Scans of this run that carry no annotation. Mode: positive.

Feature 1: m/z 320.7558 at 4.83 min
103.1219 = 122 / 114.0904 = 999 / 142.0856 = 996 / 143.0889 = 74 / 185.1647 = 240 / 196.1329 = 80 / 202.1912 = 316 / 213.1596 = 477 / 315.2753 = 149 / 320.7597 = 183

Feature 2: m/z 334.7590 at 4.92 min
114.0904 = 999 / 115.0937 = 65 / 142.0856 = 842 / 143.0891 = 58 / 185.1646 = 399 / 213.1604 = 463 / 230.1973 = 170 / 326.2451 = 398 / 327.2482 = 73 / 334.7626 = 128

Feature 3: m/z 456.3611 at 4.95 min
98.0590 = 148 / 126.0544 = 146 / 169.1333 = 577 / 170.1368 = 58 / 197.1281 = 553 / 198.1317 = 58 / 263.1390 = 916 / 264.1420 = 125 / 360.1915 = 999 / 361.1945 = 184

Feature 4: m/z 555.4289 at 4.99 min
126.0545 = 52 / 155.1173 = 58 / 183.1128 = 53 / 200.1392 = 245 / 228.1336 = 95 / 229.1543 = 726 / 230.1578 = 87 / 326.2072 = 999 / 327.2100 = 191 / 553.3339 = 52

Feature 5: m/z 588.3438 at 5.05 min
183.1495 = 413 / 199.1076 = 267 / 211.1436 = 392 / 217.1335 = 297 / 227.1029 = 491 / 229.1548 = 276 / 263.1487 = 313 / 326.2074 = 238 / 344.1816 = 999 / 378.1661 = 273

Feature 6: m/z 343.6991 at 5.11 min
112.0861 = 227 / 120.0800 = 122 / 142.0968 = 386 / 156.0945 = 144 / 169.1084 = 204 / 197.1031 = 166 / 214.1297 = 637 / 229.1543 = 999 / 230.1576 = 121 / 311.1825 = 141

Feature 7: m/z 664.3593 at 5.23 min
120.0800 = 330 / 141.1016 = 437 / 169.0970 = 628 / 199.1076 = 246 / 227.1025 = 530 / 228.1059 = 231 / 244.1289 = 423 / 344.1810 = 999 / 345.1841 = 879 / 660.3408 = 827

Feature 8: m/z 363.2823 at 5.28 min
114.0906 = 612 / 142.0858 = 999 / 185.1650 = 450 / 188.1758 = 488 / 213.1599 = 872 / 214.1624 = 125 / 263.1389 = 146 / 326.2438 = 984 / 327.2480 = 186 / 363.2860 = 343

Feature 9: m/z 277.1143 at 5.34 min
103.0531 = 128 / 120.0798 = 999 / 163.0503 = 188 / 171.1489 = 217 / 191.0853 = 399 / 192.0930 = 517 / 203.0842 = 210 / 205.1012 = 115 / 220.0881 = 614 / 231.1123 = 236

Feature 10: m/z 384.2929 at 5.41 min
114.0905 = 516 / 142.0858 = 574 / 144.1014 = 120 / 185.1647 = 639 / 213.1603 = 756 / 278.2201 = 119 / 326.2436 = 999 / 327.2468 = 189 / 329.2658 = 187 / 384.2971 = 236

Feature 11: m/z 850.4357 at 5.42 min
201.1387 = 517 / 229.1336 = 464 / 229.1543 = 230 / 230.1132 = 444 / 257.1288 = 999 / 326.2068 = 253 / 411.2029 = 337 / 593.3445 = 226 / 621.3391 = 427 / 850.4378 = 810

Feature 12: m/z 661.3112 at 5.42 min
159.0916 = 326 / 183.1495 = 209 / 211.1442 = 188 / 225.1604 = 198 / 229.1543 = 299 / 244.1290 = 999 / 326.2073 = 326 / 335.1719 = 234 / 344.1812 = 278 / 360.1918 = 240

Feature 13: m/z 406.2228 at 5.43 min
116.0697 = 553 / 128.0695 = 166 / 142.0851 = 147 / 213.1608 = 178 / 229.1550 = 999 / 299.2092 = 190 / 326.2433 = 258 / 370.2967 = 138 / 379.2458 = 310 / 399.2211 = 133

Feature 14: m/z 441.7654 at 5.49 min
116.0697 = 167 / 211.1444 = 156 / 229.1542 = 148 / 312.2214 = 126 / 350.7274 = 141 / 405.2615 = 999 / 405.7620 = 382 / 406.2618 = 125 / 433.2562 = 620 / 433.7566 = 333

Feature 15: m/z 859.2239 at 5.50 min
136.0612 = 752 / 137.0632 = 33 / 229.0976 = 31 / 348.0703 = 999 / 349.0732 = 114 / 410.0262 = 54 / 540.0329 = 67 / 859.2283 = 56

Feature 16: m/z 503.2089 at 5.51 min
130.0643 = 100 / 183.0914 = 124 / 184.0757 = 478 / 185.0792 = 57 / 188.0707 = 70 / 229.0971 = 999 / 230.1006 = 130 / 283.1447 = 44 / 328.1649 = 37 / 503.2128 = 46

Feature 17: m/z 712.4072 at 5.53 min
116.0704 = 297 / 136.0750 = 610 / 159.1132 = 239 / 187.1073 = 194 / 217.1329 = 660 / 229.1547 = 429 / 245.1282 = 846 / 263.1385 = 249 / 360.1918 = 999 / 361.1934 = 210

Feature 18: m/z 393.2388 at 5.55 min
116.0698 = 51 / 159.0917 = 78 / 188.0709 = 59 / 205.0965 = 40 / 244.1630 = 51 / 299.2137 = 40 / 300.2033 = 269 / 300.7049 = 99 / 384.7123 = 35 / 393.2426 = 999

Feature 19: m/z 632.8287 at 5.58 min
229.1539 = 346 / 244.1292 = 999 / 245.1315 = 156 / 263.1382 = 155 / 326.2078 = 254 / 337.2220 = 100 / 360.1914 = 859 / 361.1950 = 203 / 530.2976 = 115 / 609.3372 = 150

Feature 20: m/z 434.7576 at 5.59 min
215.1390 = 108 / 305.2135 = 145 / 343.2206 = 94 / 398.2533 = 999 / 398.7542 = 482 / 399.2554 = 134 / 414.2481 = 126 / 420.2493 = 117 / 426.2472 = 683 / 426.7505 = 387

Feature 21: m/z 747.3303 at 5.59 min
155.0817 = 179 / 217.1324 = 180 / 229.1540 = 882 / 244.1658 = 999 / 293.1132 = 184 / 357.1110 = 232 / 360.1919 = 181 / 369.1114 = 196 / 530.2961 = 201 / 747.3357 = 677

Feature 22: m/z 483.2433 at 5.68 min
116.0696 = 999 / 229.1544 = 107 / 286.2030 = 125 / 379.2452 = 874 / 379.7460 = 314 / 385.2453 = 91 / 433.7713 = 121 / 455.2766 = 127 / 477.2696 = 127 / 483.2485 = 94

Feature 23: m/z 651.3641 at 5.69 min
171.1490 = 67 / 195.1130 = 30 / 197.1283 = 44 / 199.1434 = 117 / 263.1389 = 317 / 360.1914 = 999 / 427.2547 = 84 / 459.2600 = 43

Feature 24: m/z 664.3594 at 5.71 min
170.0816 = 285 / 229.1545 = 393 / 263.1392 = 348 / 264.1419 = 371 / 265.1441 = 224 / 326.2079 = 592 / 360.1913 = 361 / 361.1948 = 847 / 362.1982 = 999 / 363.2012 = 579

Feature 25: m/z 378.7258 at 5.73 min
115.0856 = 34 / 159.0919 = 76 / 188.0704 = 91 / 205.0975 = 34 / 220.1425 = 80 / 229.1480 = 248 / 285.6901 = 345 / 286.1915 = 109 / 300.2031 = 40 / 378.7298 = 999

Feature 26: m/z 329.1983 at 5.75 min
120.0801 = 605 / 128.0698 = 193 / 166.0861 = 184 / 170.0811 = 164 / 171.1491 = 678 / 184.1389 = 340 / 197.1280 = 191 / 199.1440 = 999 / 263.1392 = 378 / 298.2124 = 318

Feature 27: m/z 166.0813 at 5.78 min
97.0284 = 166 / 97.0622 = 151 / 109.0633 = 174 / 111.0807 = 266 / 120.0792 = 270 / 129.0479 = 166 / 134.0615 = 214 / 138.0763 = 178 / 153.0907 = 999 / 153.1168 = 222

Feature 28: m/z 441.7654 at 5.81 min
312.2213 = 119 / 348.7137 = 59 / 405.2610 = 999 / 405.7625 = 481 / 406.2637 = 136 / 421.2562 = 90 / 427.2560 = 97 / 433.2558 = 523 / 433.7576 = 270 / 434.2594 = 68

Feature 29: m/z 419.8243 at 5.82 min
114.0901 = 67 / 142.0857 = 107 / 149.0228 = 86 / 188.1761 = 206 / 213.1599 = 145 / 220.1673 = 86 / 229.1548 = 70 / 326.2433 = 999 / 326.7455 = 101 / 327.2475 = 136

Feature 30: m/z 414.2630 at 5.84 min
116.0693 = 18 / 126.1012 = 17 / 159.0917 = 45 / 188.0701 = 60 / 205.0971 = 32 / 265.1857 = 20 / 321.2267 = 237 / 321.7278 = 75 / 322.2296 = 17 / 414.2664 = 999

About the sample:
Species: Photorhabdus or Xenorhabdus
MS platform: impact
Preparation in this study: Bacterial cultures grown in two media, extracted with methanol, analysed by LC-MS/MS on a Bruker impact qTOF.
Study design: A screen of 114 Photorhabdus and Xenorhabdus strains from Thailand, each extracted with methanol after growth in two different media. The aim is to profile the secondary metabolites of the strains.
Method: Bruker impact qTOF LC-MS/MS
Material: bacterial culture extract
Extract: methanol
Title: PhotoXeno Thai screen
Repository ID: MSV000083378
